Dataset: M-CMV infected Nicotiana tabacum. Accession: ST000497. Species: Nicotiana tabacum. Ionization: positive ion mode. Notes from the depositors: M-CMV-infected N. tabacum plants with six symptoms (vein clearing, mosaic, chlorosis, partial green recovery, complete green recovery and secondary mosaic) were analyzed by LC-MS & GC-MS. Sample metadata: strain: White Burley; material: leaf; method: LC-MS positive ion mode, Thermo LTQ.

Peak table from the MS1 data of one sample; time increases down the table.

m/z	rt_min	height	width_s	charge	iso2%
190.1	1.23	1.6e4	6	-	-
80.2	1.24	1.7e4	4	-	-
286.1	1.24	1.7e4	4	-	-
224.1	1.24	1.5e4	5	-	-
229.2	1.24	1.4e4	2	-	-
170.1	1.25	2.6e4	6	-	-
111.0	1.25	1.8e4	6	-	-
138.2	1.25	1.5e4	2	-	-
110.8	1.26	2.3e4	7	-	-
513.4	1.26	3.2e4	2	-	-
354.1	1.26	1.2e4	2	-	-
411.1	1.26	1.0e4	3	1	23
239.2	1.26	1.0e4	2	-	-
352.3	1.27	2.0e4	2	1	-
292.2	1.27	1.6e4	2	-	-
316.1	1.27	4.7e4	2	1	-
172.1	1.27	4.1e4	4	-	-
522.1	1.27	2.1e4	2	1	-
215.1	1.27	1.6e4	4	-	-
321.2	1.27	1.4e4	2	-	-
438.1	1.27	1.2e4	2	-	-
439.2	1.27	1.2e4	2	-	-
450.1	1.27	1.0e4	2	1	-
297.1	1.29	3.4e4	2	1	-
341.2	1.29	3.1e4	2	-	-
227.1	1.29	2.6e4	2	-	-
344.3	1.29	1.7e4	2	-	-
158.3	1.29	1.1e4	3	-	-
340.4	1.29	1.8e4	3	-	-
338.9	1.30	1.9e4	2	-	-
245.1	1.30	1.3e4	4	-	-
208.5	1.30	1.1e4	2	-	-
234.0	1.31	2.8e4	2	-	-
513.5	1.31	2.0e4	2	-	-
144.2	1.31	2.0e4	3	-	-
439.0	1.31	4.1e4	2	1	-
321.9	1.31	2.3e4	3	-	-
233.4	1.31	1.5e4	2	-	-
107.0	1.32	4.9e4	2	-	-
206.1	1.32	2.8e4	3	-	-
129.1	1.32	2.2e4	4	-	-
290.1	1.32	1.9e4	2	-	-
266.2	1.32	1.3e4	5	-	-
229.2	1.32	1.3e4	12	-	-
148.0	1.33	2.7e4	2	-	-
221.2	1.33	2.1e4	2	-	-
175.0	1.33	1.8e4	3	-	-
289.3	1.33	1.4e4	2	-	-
236.1	1.33	1.3e4	2	-	-
288.1	1.33	1.3e4	3	-	-
425.3	1.33	9.9e3	2	1	-
259.1	1.33	3.4e4	2	1	27
274.2	1.33	2.1e4	3	-	-
346.2	1.33	1.8e4	2	-	-
177.1	1.33	1.5e4	2	-	-
291.1	1.33	1.1e4	2	-	-
294.2	1.33	1.1e4	3	-	-
94.1	1.33	9.8e3	2	-	-
160.3	1.34	5.1e4	3	-	-
325.1	1.34	1.7e4	2	-	-
315.2	1.34	1.6e4	2	-	-
178.1	1.34	1.1e4	8	-	-
230.1	1.35	2.7e4	2	-	-
249.2	1.35	2.5e4	2	-	-
244.2	1.35	1.1e4	3	-	-
463.3	1.35	1.0e4	3	-	-
270.1	1.35	4.9e4	2	1	-
121.1	1.35	4.3e4	2	-	-
416.1	1.35	3.4e4	2	1	-
208.2	1.35	2.5e4	2	-	-
211.1	1.35	2.5e4	2	-	-
275.0	1.35	1.7e4	2	-	-
415.4	1.35	1.5e4	3	-	-
477.2	1.35	1.5e4	2	-	-
312.2	1.35	1.5e4	3	-	-
509.2	1.35	1.3e4	2	-	-
609.3	1.35	1.2e4	3	-	-
470.4	1.35	1.1e4	2	1	-
145.1	1.36	3.3e4	43	-	-
794.1	1.36	2.5e4	2	-	-
318.1	1.36	2.1e4	2	-	-
194.2	1.36	1.9e4	11	-	-
790.1	1.36	1.3e4	1	-	-
319.1	1.36	1.2e4	3	-	-
338.2	1.36	9.8e3	2	-	-
357.3	1.36	3.7e4	1	-	-
82.8	1.36	2.5e4	4	-	-
358.5	1.36	1.7e4	2	-	-
317.1	1.36	1.7e4	2	-	-
359.3	1.36	1.6e4	2	-	-
497.5	1.36	1.5e4	2	-	-
209.3	1.37	1.7e4	5	-	-
226.1	1.37	1.5e4	2	-	-
363.1	1.37	1.4e4	5	-	-
343.1	1.37	1.4e4	3	-	-
340.7	1.37	1.2e4	4	-	-
190.1	1.38	4.3e4	2	-	-
286.5	1.38	2.1e4	4	-	-
430.0	1.38	2.0e4	3	1	-
375.2	1.38	2.0e4	3	-	-
142.1	1.38	1.9e4	2	-	-
592.5	1.38	1.3e4	3	1	-
490.0	1.38	5.9e4	2	-	-
267.1	1.38	5.3e4	2	1	-
542.2	1.38	4.8e4	2	1	14
241.2	1.38	3.1e4	9	-	-
177.1	1.38	3.0e4	3	-	-
113.0	1.38	3.0e4	2	-	-
262.1	1.38	2.4e4	2	-	-
511.1	1.38	1.6e4	2	1	-
785.5	1.38	1.5e4	3	-	-
375.8	1.38	1.5e4	3	-	-
215.1	1.38	1.2e4	9	-	-
227.2	1.38	1.2e4	6	-	-
314.2	1.38	1.1e4	4	-	-
345.3	1.38	1.1e4	2	-	-
376.9	1.38	1.0e4	1	-	-
305.2	1.39	1.6e4	8	-	-
213.1	1.39	1.2e4	8	-	-
242.2	1.39	1.1e4	7	-	-
666.2	1.39	1.1e4	1	1	-
441.0	1.40	4.5e4	3	1	-
324.9	1.40	2.5e4	4	-	-
260.2	1.40	1.6e4	3	-	-
248.1	1.40	1.2e4	3	-	-
361.1	1.40	1.0e4	2	-	-
193.0	1.41	3.0e4	3	-	-
174.1	1.41	1.8e4	4	-	-
105.1	1.41	1.4e4	17	-	-
261.1	1.41	4.4e4	2	-	-
255.4	1.41	2.6e4	3	-	-
440.5	1.41	2.5e4	2	-	-
330.2	1.41	1.6e4	2	-	-
263.2	1.41	1.3e4	4	-	-
119.0	1.42	3.9e4	3	-	-
353.8	1.42	1.9e4	1	-	-
158.3	1.42	1.6e4	8	-	-
322.2	1.42	1.5e4	2	-	-
141.1	1.42	1.3e4	3	-	-
323.5	1.42	1.1e4	8	-	-
281.2	1.42	1.0e4	3	-	-
337.3	1.42	1.0e4	2	-	-
497.4	1.43	4.0e4	2	1	-
338.3	1.43	2.5e4	2	1	-
284.1	1.43	1.8e4	2	-	-
221.2	1.43	1.1e4	4	-	-
296.9	1.44	2.3e4	2	1	-
295.9	1.44	1.3e4	3	-	-
246.1	1.44	1.1e4	5	-	-
192.1	1.44	1.1e4	8	-	-
236.1	1.45	2.4e4	6	-	-
300.1	1.45	1.9e4	2	-	-
226.2	1.45	1.9e4	3	-	-
332.4	1.45	1.2e4	3	-	-
344.2	1.45	1.2e4	2	-	-
253.2	1.45	1.0e4	2	-	-
291.2	1.45	2.9e4	2	-	-
286.2	1.45	2.9e4	2	-	-
303.5	1.45	2.4e4	2	-	-
400.2	1.45	1.6e4	2	-	-
392.1	1.45	1.1e4	3	-	-
292.2	1.45	1.0e4	3	-	-
319.1	1.46	5.5e4	2	1	-
263.1	1.46	4.9e4	2	1	13
95.8	1.46	4.4e4	3	-	-
410.1	1.46	3.1e4	3	1	-
262.3	1.46	1.7e4	2	-	-
123.1	1.47	5.4e4	2	-	-
214.2	1.47	1.7e4	2	-	-
95.4	1.47	1.5e4	4	-	-
322.2	1.47	1.2e4	2	-	-
166.0	1.48	4.5e4	2	-	-
212.1	1.48	1.8e4	3	-	-
240.2	1.48	1.6e4	2	-	-
435.4	1.48	1.4e4	2	1	-
259.2	1.49	1.1e4	3	-	-
254.2	1.49	1.0e4	2	-	-
143.1	1.49	1.8e4	13	-	-
200.0	1.49	1.6e4	16	-	-
273.2	1.49	1.0e4	2	-	-
284.2	1.50	1.4e4	2	-	-
431.1	1.50	2.1e4	2	-	-
333.3	1.50	2.0e4	2	-	-
319.2	1.50	1.4e4	2	-	-
502.1	1.50	1.2e4	3	-	-
289.2	1.50	1.0e4	3	-	-
82.8	1.51	3.5e4	3	-	-
368.2	1.51	1.9e4	3	1	-
421.1	1.51	1.8e4	2	1	-
219.0	1.51	1.7e4	2	-	-
491.9	1.51	1.5e4	1	-	-
315.2	1.51	1.3e4	2	-	-
401.3	1.51	1.3e4	2	1	-
357.3	1.51	1.2e4	1	-	-
457.3	1.51	1.2e4	2	-	-
303.2	1.51	1.2e4	2	-	-
321.2	1.51	1.1e4	2	-	-
157.1	1.52	5.4e4	3	-	-
89.1	1.52	4.4e4	2	-	-
356.3	1.52	3.1e4	1	-	-
218.1	1.52	1.5e4	3	-	-
297.2	1.52	1.4e4	2	-	-
525.1	1.52	1.4e4	2	1	-
459.3	1.52	1.2e4	3	-	-
367.3	1.52	3.5e4	2	-	-
587.0	1.52	2.9e4	2	1	-
479.2	1.52	2.5e4	2	1	21
412.5	1.52	2.4e4	3	-	-
308.4	1.52	1.9e4	2	-	-
262.3	1.52	1.3e4	3	-	-
366.1	1.52	1.3e4	2	-	-
337.2	1.53	2.7e4	2	-	-
410.0	1.53	1.7e4	3	-	-
86.0	1.53	1.5e4	3	-	-
154.1	1.53	1.2e4	3	-	-
275.2	1.53	1.0e4	3	-	-
346.3	1.54	1.1e4	4	-	-
229.2	1.55	2.5e4	2	-	-
166.1	1.55	3.5e4	3	-	-
236.1	1.55	2.3e4	3	-	-
300.2	1.55	1.6e4	7	-	-
252.1	1.55	1.2e4	2	-	-
306.2	1.55	1.2e4	2	-	-
447.1	1.55	1.1e4	2	-	-
375.3	1.56	4.4e4	2	1	-
127.1	1.56	2.3e4	9	-	-
314.2	1.56	2.1e4	3	1	-
552.3	1.56	2.0e4	2	1	13
224.1	1.56	1.4e4	8	-	-
325.0	1.56	1.2e4	5	-	-
680.2	1.57	4.5e4	2	1	-
246.2	1.57	1.2e4	3	-	-
319.3	1.57	1.4e4	2	-	-
302.2	1.57	1.2e4	2	-	-
277.3	1.57	1.1e4	4	-	-
317.3	1.57	1.0e4	2	-	-
233.2	1.58	1.1e4	6	-	-
440.1	1.58	9.8e3	3	-	-
440.9	1.59	2.2e4	6	-	-
259.2	1.59	1.3e4	2	-	-
122.1	1.60	3.9e4	2	-	-
152.1	1.60	3.0e4	4	-	-
189.1	1.60	2.8e4	2	-	-
294.1	1.60	2.5e4	2	-	-
316.2	1.60	1.2e4	3	-	-
303.5	1.61	1.7e4	4	-	-
867.5	1.61	1.6e4	2	1	-
257.2	1.61	1.6e4	2	-	-
324.3	1.61	1.5e4	7	-	-
204.2	1.61	3.3e4	24	-	-
322.3	1.61	2.6e4	2	-	-
268.1	1.61	1.2e4	2	-	-
240.2	1.62	2.8e4	2	-	-
366.1	1.62	1.7e4	2	-	-
328.2	1.62	1.4e4	3	-	-
375.3	1.63	1.2e4	2	-	-
394.2	1.63	1.3e4	2	-	-
216.1	1.63	1.2e4	33	-	-
249.2	1.64	2.4e4	2	-	-
226.1	1.64	1.5e4	4	-	-
374.2	1.65	2.2e4	2	-	-
221.2	1.65	2.1e4	2	-	-
230.3	1.65	1.9e4	2	-	-
267.3	1.65	1.1e4	2	-	-
261.2	1.66	2.0e4	2	-	-
191.0	1.66	1.3e4	3	-	-
218.1	1.66	1.1e4	8	-	-
95.5	1.67	4.9e4	8	-	-
160.2	1.67	2.9e4	4	-	-
371.2	1.67	1.7e4	3	-	-
211.0	1.68	6.1e4	2	1	-
320.2	1.68	3.3e4	2	1	-
213.1	1.68	2.2e4	3	-	-
237.5	1.68	1.9e4	3	-	-
459.1	1.68	1.7e4	3	1	-
457.0	1.68	1.6e4	2	1	-
389.9	1.68	1.1e4	2	-	-
340.2	1.68	5.3e4	2	1	-
270.1	1.68	4.8e4	2	1	-
275.2	1.68	1.6e4	2	-	-
263.2	1.68	1.4e4	3	-	-
269.4	1.68	1.2e4	2	-	-
251.2	1.68	1.2e4	3	-	-
100.1	1.69	2.7e4	2	-	-
381.1	1.69	1.3e4	2	-	-
259.2	1.69	1.1e4	4	-	-
328.2	1.70	3.5e4	2	1	23
378.1	1.70	2.6e4	2	1	10
365.5	1.70	1.9e4	4	-	-
333.2	1.70	1.0e4	3	-	-
327.5	1.70	9.8e3	4	-	-
284.2	1.70	1.9e4	3	-	-
326.2	1.70	1.6e4	2	-	-
285.2	1.70	1.3e4	3	-	-
168.1	1.71	5.2e4	2	-	-
162.2	1.71	2.0e4	6	-	-
238.1	1.71	1.8e4	4	-	-
269.1	1.71	1.1e4	1	-	-
358.2	1.73	1.8e4	3	-	-
867.5	1.73	1.4e4	3	1	-
317.1	1.73	1.1e4	4	-	-
200.1	1.73	2.6e4	12	-	-
538.2	1.73	1.6e4	2	-	-
443.4	1.74	3.0e4	2	1	-
243.3	1.74	2.3e4	2	-	-
400.3	1.74	1.8e4	2	1	-
406.4	1.74	1.6e4	2	-	-
103.1	1.74	1.2e4	22	-	-
383.3	1.75	2.8e4	2	1	-
392.1	1.76	2.2e4	2	-	-
805.7	1.76	1.0e4	2	-	-
209.1	1.76	4.0e4	2	-	-
287.2	1.76	3.9e4	4	-	-
262.1	1.76	3.2e4	2	-	-
321.1	1.76	1.3e4	2	-	-
352.1	1.76	1.3e4	2	-	-
275.2	1.77	5.7e4	2	1	-
526.5	1.77	1.8e4	2	-	-
306.2	1.77	1.7e4	2	-	-
308.3	1.77	1.6e4	3	-	-
373.2	1.77	1.0e4	4	-	-
286.3	1.78	2.9e4	4	-	-
298.1	1.78	2.2e4	2	-	-
404.3	1.78	1.9e4	6	-	-
128.1	1.78	1.3e4	3	-	-
403.7	1.79	5.3e4	2	-	-
184.1	1.79	3.6e4	5	-	-
465.5	1.79	1.6e4	3	1	30
395.2	1.79	1.1e4	9	-	-
237.0	1.79	4.3e4	3	1	-
318.1	1.79	3.0e4	2	-	-
236.3	1.79	2.3e4	3	-	-
281.2	1.79	2.1e4	5	-	-
394.1	1.79	1.0e4	2	-	-
492.1	1.81	3.1e4	2	1	20
319.1	1.81	2.1e4	2	-	-
307.2	1.81	1.7e4	3	-	-
190.2	1.82	2.1e4	2	-	-
335.3	1.82	1.8e4	2	-	-
645.6	1.83	2.0e4	2	1	-
821.6	1.83	1.9e4	2	1	13
177.1	1.83	1.8e4	2	-	-
419.4	1.83	1.2e4	4	-	-
464.3	1.84	3.0e4	2	-	-
867.6	1.84	1.9e4	3	1	23
250.2	1.84	1.3e4	2	-	-
848.7	1.84	1.0e4	2	1	-
374.3	1.84	5.0e4	2	1	-
369.3	1.85	1.4e4	3	-	-
805.7	1.85	1.1e4	3	1	-
386.1	1.85	1.0e4	2	-	-
322.3	1.86	2.7e4	2	-	-
364.1	1.87	3.1e4	3	1	-
282.2	1.87	1.9e4	2	-	-
178.1	1.87	1.5e4	4	-	-
215.1	1.87	1.2e4	10	-	-
302.3	1.87	5.2e4	2	-	-
485.5	1.87	4.2e4	1	1	-
243.9	1.87	3.2e4	2	-	-
481.4	1.87	2.4e4	2	1	14
246.0	1.87	1.0e4	3	-	-
452.1	1.88	4.4e4	2	-	-
298.2	1.88	4.4e4	2	1	-
454.1	1.88	4.0e4	1	-	-
521.3	1.88	3.0e4	2	1	25
453.1	1.88	2.6e4	2	-	-
305.2	1.88	2.1e4	5	-	-
382.2	1.88	1.6e4	2	-	-
370.3	1.89	4.0e4	1	-	-
343.1	1.89	3.5e4	1	-	-
247.1	1.89	2.3e4	3	-	-
743.2	1.89	1.8e4	2	-	-
450.1	1.89	1.6e4	2	-	-
289.2	1.89	1.5e4	2	-	-
313.2	1.89	1.4e4	2	-	-
258.2	1.89	1.3e4	4	-	-
308.1	1.89	1.3e4	2	-	-
128.1	1.89	1.2e4	2	-	-
538.2	1.89	1.1e4	2	-	-
439.2	1.89	1.1e4	3	-	-
400.2	1.89	2.3e4	2	1	-
342.3	1.89	1.3e4	4	-	-
868.7	1.89	1.3e4	3	-	-
446.1	1.89	1.1e4	4	-	-
339.1	1.90	3.6e4	1	1	-
338.1	1.90	3.1e4	2	-	-
233.5	1.90	1.2e4	2	-	-
337.3	1.91	2.4e4	3	-	-
556.0	1.91	1.4e4	2	1	-
296.0	1.91	1.2e4	15	-	-
245.1	1.91	1.2e4	3	-	-
552.2	1.91	9.9e3	2	-	-
430.1	1.91	2.1e4	2	1	-
239.1	1.91	2.0e4	2	-	-
120.0	1.91	1.9e4	2	-	-
297.0	1.91	1.8e4	2	-	-
238.3	1.91	1.3e4	2	-	-
420.4	1.91	1.1e4	2	1	-
235.2	1.92	4.2e4	2	1	-
249.1	1.92	1.6e4	3	-	-
